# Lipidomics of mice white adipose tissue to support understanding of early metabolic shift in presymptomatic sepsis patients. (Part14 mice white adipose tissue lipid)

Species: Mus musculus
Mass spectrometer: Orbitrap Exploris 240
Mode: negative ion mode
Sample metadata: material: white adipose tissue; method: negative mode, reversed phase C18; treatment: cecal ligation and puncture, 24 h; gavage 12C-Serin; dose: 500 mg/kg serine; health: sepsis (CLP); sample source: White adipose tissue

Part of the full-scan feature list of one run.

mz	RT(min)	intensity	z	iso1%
876.154	5.47	1.5e5	1	69
857.182	5.47	1.4e5	1	56
856.181	5.47	1.3e5	-	-
827.227	5.47	1.3e5	1	57
884.053	5.48	3.6e5	-	-
882.052	5.48	2.6e5	1	79
806.097	5.48	1.2e5	1	82
791.143	5.56	1.8e5	1	63
341.049	5.58	2.6e5	-	-
896.083	5.58	1.8e5	-	-
955.120	5.58	1.5e5	-	-
953.123	5.58	1.5e5	-	-
946.019	5.58	1.4e5	1	59
857.132	5.59	9.3e5	1	65
779.115	5.59	8.8e5	1	65
893.086	5.59	3.3e5	-	-
876.038	5.59	2.7e5	1	79
893.009	5.59	2.5e5	1	59
902.114	5.59	2.2e5	1	76
815.139	5.59	1.6e5	1	69
831.112	5.59	1.5e5	-	-
833.035	5.59	1.4e5	1	74
928.014	5.59	1.3e5	1	58
811.127	5.59	1.2e5	1	61
806.135	5.60	6.4e5	1	78
789.144	5.60	3.0e5	1	66
891.008	5.60	2.1e5	1	76
866.008	5.60	2.0e5	1	72
901.038	5.60	1.7e5	1	82
493.242	5.63	1.7e5	-	-
205.840	5.66	5.6e5	-	-
221.889	5.67	1.4e5	-	-
219.845	5.69	6.5e5	-	-
263.889	5.69	1.5e5	-	-
1007.148	5.70	2.8e5	1	78
1020.018	5.71	7.8e5	1	72
1009.124	5.71	6.1e5	1	87
929.133	5.71	2.0e5	1	71
932.131	5.71	1.2e5	-	-
207.837	5.72	5.7e5	-	-
1018.020	5.72	5.7e5	1	93
221.842	5.72	4.3e5	-	-
1038.077	5.72	4.0e5	1	94
956.154	5.72	2.3e5	1	82
217.866	5.73	2.6e5	-	-
1066.025	5.73	1.2e5	1	79
861.108	5.76	1.4e5	-	-
215.868	5.77	4.0e5	-	-
870.001	5.77	4.0e5	1	61
352.853	5.77	1.2e5	-	-
760.492	5.77	1.2e5	1	49
848.040	5.78	9.9e5	1	67
829.980	5.78	7.0e5	1	59
827.982	5.78	5.4e5	1	67
868.003	5.78	3.2e5	1	79
882.060	5.78	2.2e5	1	78
789.145	5.78	2.1e5	1	69
857.131	5.78	1.6e5	1	77
860.109	5.78	1.6e5	-	-
801.120	5.78	1.4e5	-	-
858.068	5.80	2.6e5	1	46
937.998	5.80	2.0e5	1	76
862.096	5.80	1.8e5	1	63
824.544	5.80	1.6e5	1	54
942.024	5.81	2.2e5	1	77
817.158	5.81	2.0e5	1	83
979.996	5.81	1.5e5	1	52
988.028	5.81	1.4e5	1	97
979.130	5.81	1.3e5	1	82
927.969	5.81	1.2e5	1	67
948.023	5.81	1.1e5	1	60
863.162	5.82	3.8e5	1	75
944.020	5.82	2.9e5	1	69
952.051	5.82	2.7e5	1	87
990.026	5.82	1.6e5	1	68
746.119	5.82	1.3e5	-	-
747.116	5.82	1.3e5	1	40
774.529	5.84	1.3e5	-	-
956.151	5.87	3.6e5	-	-
849.111	5.87	1.7e5	1	81
1066.025	5.87	1.5e5	1	68
803.105	5.88	1.1e6	1	71
1038.078	5.88	7.1e5	1	86
929.132	5.88	4.1e5	1	71
957.152	5.88	3.7e5	1	80
1007.148	5.89	5.3e5	1	85
788.073	5.92	8.9e5	1	58
770.013	5.92	7.4e5	1	56
768.016	5.92	5.2e5	1	68
798.101	5.92	1.9e5	1	64
894.084	5.93	2.9e5	-	-
893.087	5.95	2.2e5	-	-
939.160	5.98	3.0e5	1	67
831.113	6.00	3.1e5	1	57
802.121	6.00	1.9e5	-	-
902.113	6.00	1.4e5	1	89
888.061	6.01	1.1e6	1	72
905.978	6.01	4.3e5	1	55
891.010	6.01	3.1e5	1	72
903.981	6.01	2.5e5	1	71
225.897	6.01	2.4e5	-	-
876.037	6.01	2.4e5	1	88
914.010	6.01	1.8e5	1	83
901.039	6.01	1.6e5	1	61
219.892	6.01	1.5e5	-	-
201.071	6.01	1.3e5	-	-
815.140	6.03	2.1e5	1	59
948.019	6.03	1.3e5	1	63
905.111	6.03	1.2e5	1	92
239.903	6.03	1.1e5	-	-
868.531	6.03	1.1e5	-	-
256.955	6.04	3.6e5	-	-
866.008	6.04	3.6e5	1	56
928.016	6.04	1.8e5	1	63
895.013	6.04	1.4e5	1	53
822.070	6.04	1.4e5	1	63
946.019	6.04	1.2e5	1	77
1090.013	6.07	1.3e5	1	68
1089.017	6.07	1.2e5	-	-
303.939	6.08	1.8e5	-	-
229.874	6.08	1.7e5	-	-
210.950	6.09	4.2e5	-	-
221.025	6.09	2.3e5	-	-
231.917	6.09	1.6e5	-	-
846.011	6.11	8.7e5	1	57
844.014	6.11	5.2e5	1	69
870.092	6.11	1.7e5	-	-
852.047	6.11	1.5e5	1	74
874.099	6.12	4.3e5	-	-
817.151	6.12	2.9e5	1	61
878.125	6.12	2.8e5	1	73
876.096	6.12	1.8e5	-	-
888.152	6.12	1.2e5	-	-
746.169	6.13	9.3e5	1	69
995.048	6.13	6.0e5	-	-
972.098	6.15	5.0e5	-	-
993.050	6.15	4.3e5	-	-
954.074	6.15	3.0e5	-	-
1034.090	6.15	1.6e5	-	-
773.204	6.15	1.5e5	-	-
719.149	6.16	9.4e5	1	66
850.560	6.16	6.6e5	1	49
595.121	6.16	3.5e5	-	-
828.561	6.16	3.4e5	-	-
982.077	6.16	3.0e5	1	84
824.545	6.16	2.2e5	-	-
979.079	6.17	4.6e5	-	-
989.105	6.17	2.6e5	-	-
965.108	6.17	2.3e5	-	-
923.104	6.18	5.2e5	-	-
1017.085	6.18	5.1e5	-	-
1027.116	6.18	3.5e5	1	85
201.071	6.18	3.3e5	-	-
911.193	6.18	3.2e5	-	-
899.204	6.18	3.1e5	-	-
997.161	6.18	3.1e5	-	-
962.131	6.18	2.4e5	-	-
803.196	6.18	1.7e5	-	-
878.327	6.19	6.4e5	-	-
203.074	6.19	4.8e5	-	-
736.492	6.19	3.5e5	-	-
655.158	6.19	3.2e5	-	-
991.189	6.19	2.9e5	-	-
994.048	6.20	9.0e5	-	-
945.202	6.20	6.9e5	1	90
803.105	6.20	6.1e5	-	-
931.134	6.20	4.8e5	-	-
981.077	6.20	4.2e5	-	-
1019.084	6.20	3.8e5	1	68
922.105	6.20	3.1e5	-	-
227.494	6.20	2.6e5	-	-
989.208	6.20	2.4e5	1	86
502.859	6.20	2.2e5	-	-
1035.090	6.20	2.2e5	-	-
219.307	6.20	1.9e5	-	-
902.215	6.21	5.4e5	-	-
997.047	6.21	4.2e5	-	-
570.847	6.21	3.2e5	-	-
973.098	6.21	2.1e5	-	-
576.863	6.21	1.6e5	-	-
804.106	6.22	5.9e5	-	-
980.078	6.22	3.4e5	-	-
508.876	6.22	2.2e5	-	-
805.102	6.23	5.3e5	-	-
907.209	6.23	4.6e5	-	-
440.888	6.23	3.9e5	-	-
942.159	6.23	3.9e5	-	-
857.208	6.23	2.3e5	-	-
960.135	6.23	2.1e5	-	-
912.195	6.23	2.0e5	-	-
1016.085	6.24	5.6e5	-	-
953.122	6.24	4.8e5	1	94
921.104	6.24	4.2e5	-	-
932.133	6.24	4.1e5	-	-
339.200	6.24	2.4e5	-	-
924.101	6.24	1.8e5	-	-
1026.114	6.25	3.1e5	-	-
1044.118	6.25	2.9e5	1	89
1036.086	6.25	2.2e5	1	62
638.833	6.25	1.6e5	-	-
980.134	6.27	7.1e5	-	-
1018.085	6.27	5.6e5	-	-
992.049	6.28	5.3e5	-	-
1015.164	6.28	1.9e5	-	-
996.046	6.29	5.7e5	-	-
780.042	6.30	2.7e5	-	-
248.900	6.30	1.4e5	-	-
769.148	6.31	2.6e5	-	-
998.044	6.31	2.1e5	1	87
788.073	6.31	1.9e5	-	-
434.871	6.31	1.6e5	-	-
778.044	6.32	1.7e5	-	-
341.048	6.32	1.5e5	-	-
774.143	6.32	1.5e5	-	-
841.070	6.33	2.0e5	-	-
867.131	6.33	2.0e5	-	-
843.149	6.33	1.4e5	-	-
833.041	6.34	4.9e5	-	-
1369.351	6.34	4.8e5	1	68
824.061	6.34	4.5e5	-	-
773.068	6.34	2.7e5	1	58
868.048	6.34	2.7e5	1	67
742.154	6.34	2.2e5	1	58
489.829	6.34	1.8e5	-	-
857.056	6.34	1.1e5	-	-
755.175	6.35	6.1e5	1	57
816.070	6.35	5.5e5	1	64
1367.349	6.35	3.2e5	1	127
639.127	6.35	2.9e5	1	41
834.115	6.35	2.6e5	-	-
832.118	6.35	2.3e5	-	-
1421.263	6.35	2.2e5	1	78
768.188	6.35	2.1e5	-	-
837.054	6.35	1.8e5	-	-
826.099	6.35	1.7e5	-	-
595.159	6.35	1.2e5	-	-
833.118	6.36	2.2e5	-	-
842.071	6.36	1.8e5	1	78
878.076	6.36	1.8e5	-	-
810.086	6.36	1.3e5	-	-
845.083	6.36	1.3e5	-	-
831.043	6.37	6.2e5	1	52
806.042	6.37	5.1e5	1	59
771.146	6.37	4.3e5	1	69
846.011	6.37	3.5e5	1	85
886.052	6.37	2.9e5	1	59
844.014	6.37	2.5e5	1	81
880.154	6.37	2.3e5	-	-
766.095	6.37	1.9e5	-	-
751.162	6.37	1.8e5	-	-
894.084	6.37	1.7e5	-	-
720.107	6.37	1.7e5	-	-
825.061	6.37	1.6e5	-	-
849.117	6.37	1.5e5	-	-
638.833	6.37	1.3e5	-	-
844.146	6.37	1.3e5	-	-
727.107	6.38	8.5e5	1	58
834.041	6.38	2.8e5	1	69
1019.022	6.38	2.2e5	-	-
378.918	6.38	2.0e5	-	-
835.115	6.38	1.8e5	-	-
854.133	6.38	1.8e5	-	-
801.547	6.38	1.7e5	-	-
863.164	6.38	1.4e5	-	-
753.540	6.38	1.2e5	-	-
893.155	6.39	6.6e5	1	88
942.021	6.39	6.3e5	1	83
944.020	6.41	7.7e5	1	67
933.126	6.41	6.4e5	1	70
1020.019	6.41	2.9e5	1	69
855.130	6.41	2.4e5	-	-
894.547	6.41	2.3e5	-	-
929.132	6.41	1.5e5	-	-
956.518	6.41	1.3e5	-	-
1028.049	6.42	3.6e5	1	58
964.075	6.42	3.2e5	1	59
1018.021	6.42	2.0e5	-	-
1009.127	6.42	2.0e5	1	95
804.103	6.42	1.4e5	-	-
937.125	6.42	1.3e5	-	-
493.242	6.43	1.7e5	-	-
256.955	6.44	3.3e5	-	-
1104.067	6.45	1.5e5	-	-
502.138	6.45	1.4e5	-	-
219.892	6.45	1.3e5	-	-
239.949	6.46	1.6e5	-	-
231.918	6.46	1.4e5	-	-
219.845	6.47	6.0e5	-	-
712.492	6.47	5.5e5	1	39
341.049	6.47	2.1e5	-	-
303.939	6.47	1.7e5	-	-
263.889	6.47	1.2e5	-	-
221.025	6.48	2.3e5	-	-
769.149	6.48	2.1e5	1	66
261.892	6.48	1.8e5	-	-
229.874	6.48	1.5e5	-	-
257.819	6.48	1.5e5	-	-
221.889	6.48	1.3e5	-	-
207.837	6.49	5.0e5	-	-
205.840	6.49	4.8e5	-	-
215.868	6.49	3.4e5	-	-
217.866	6.49	2.3e5	-	-
229.920	6.49	2.0e5	-	-
209.834	6.49	1.9e5	-	-
225.897	6.49	1.8e5	-	-
305.936	6.49	1.2e5	-	-
780.042	6.50	3.5e5	1	54
778.044	6.50	3.0e5	1	72
788.073	6.50	1.9e5	1	60
892.085	6.50	1.1e5	-	-
299.002	6.52	2.0e5	-	-
255.822	6.52	1.3e5	-	-
576.863	6.53	1.3e5	-	-
321.904	6.53	1.3e5	-	-
804.140	6.55	5.1e5	-	-
863.162	6.55	4.5e5	1	82
843.068	6.56	5.7e5	-	-
888.051	6.56	4.8e5	1	55
845.082	6.56	4.8e5	1	52
832.120	6.56	4.7e5	-	-
841.071	6.57	7.6e5	-	-
886.052	6.57	5.6e5	-	-
835.116	6.57	4.5e5	1	71
833.120	6.57	4.5e5	-	-
842.146	6.58	8.6e5	1	72
771.145	6.58	6.8e5	-	-
753.155	6.58	4.1e5	-	-
774.143	6.58	3.6e5	-	-
766.095	6.58	3.0e5	-	-
1422.263	6.59	9.1e5	1	69
869.048	6.59	6.6e5	1	86
750.165	6.59	6.2e5	-	-
1420.261	6.59	4.9e5	1	126
896.082	6.59	4.6e5	1	85
773.143	6.59	4.3e5	-	-
844.068	6.59	3.9e5	-	-
845.146	6.59	3.7e5	-	-
783.099	6.59	3.5e5	-	-
762.507	6.59	3.0e5	-	-
837.051	6.59	2.5e5	-	-
800.099	6.59	2.5e5	-	-
742.155	6.59	2.5e5	-	-
826.100	6.60	8.1e5	-	-
834.116	6.60	7.2e5	-	-
825.060	6.60	5.9e5	-	-
879.077	6.60	5.4e5	-	-
567.088	6.60	4.8e5	-	-
810.086	6.60	3.1e5	-	-
846.013	6.60	3.0e5	-	-
227.494	6.60	2.9e5	-	-
594.185	6.61	9.0e5	1	58
661.109	6.61	8.2e5	1	69
776.067	6.61	7.8e5	1	49
751.160	6.61	7.3e5	1	57
842.072	6.61	6.0e5	-	-
754.177	6.61	5.4e5	-	-
201.071	6.61	4.4e5	-	-
772.147	6.61	3.6e5	-	-
611.132	6.61	3.4e5	-	-
867.125	6.61	3.0e5	-	-
816.028	6.61	2.4e5	-	-
365.884	6.61	2.1e5	-	-
868.048	6.63	7.9e5	-	-
203.074	6.63	5.9e5	-	-
880.076	6.63	5.6e5	-	-
781.069	6.63	2.5e5	-	-
808.533	6.63	2.1e5	-	-
878.076	6.64	7.1e5	-	-
594.060	6.64	6.7e5	-	-
827.100	6.64	6.4e5	-	-
844.146	6.64	4.9e5	-	-
758.173	6.64	4.8e5	-	-
898.082	6.64	3.2e5	-	-
898.152	6.65	2.6e5	-	-
434.872	6.65	2.1e5	-	-
1029.048	6.65	1.9e5	-	-
849.117	6.66	2.4e5	-	-
297.153	6.66	1.8e5	-	-
553.233	6.68	2.1e5	-	-
502.860	6.68	1.7e5	-	-
851.113	6.68	1.4e5	-	-
736.289	6.68	1.2e5	-	-
803.103	6.69	4.7e5	1	80
555.231	6.69	1.7e5	-	-
352.853	6.70	1.2e5	-	-
421.227	6.70	1.2e5	-	-
953.122	6.71	2.9e5	1	69
544.194	6.71	1.6e5	1	42
550.183	6.72	7.2e5	1	34
590.197	6.72	3.1e5	1	44
239.949	6.72	2.7e5	-	-
569.195	6.72	2.4e5	1	34
591.329	6.72	2.1e5	1	45
878.126	6.72	2.0e5	1	69
967.172	6.72	1.7e5	1	80
600.224	6.72	1.7e5	-	-
491.359	6.72	1.4e5	1	41
294.885	6.72	1.1e5	-	-
556.217	6.73	6.6e5	1	31
877.127	6.73	1.8e5	-	-
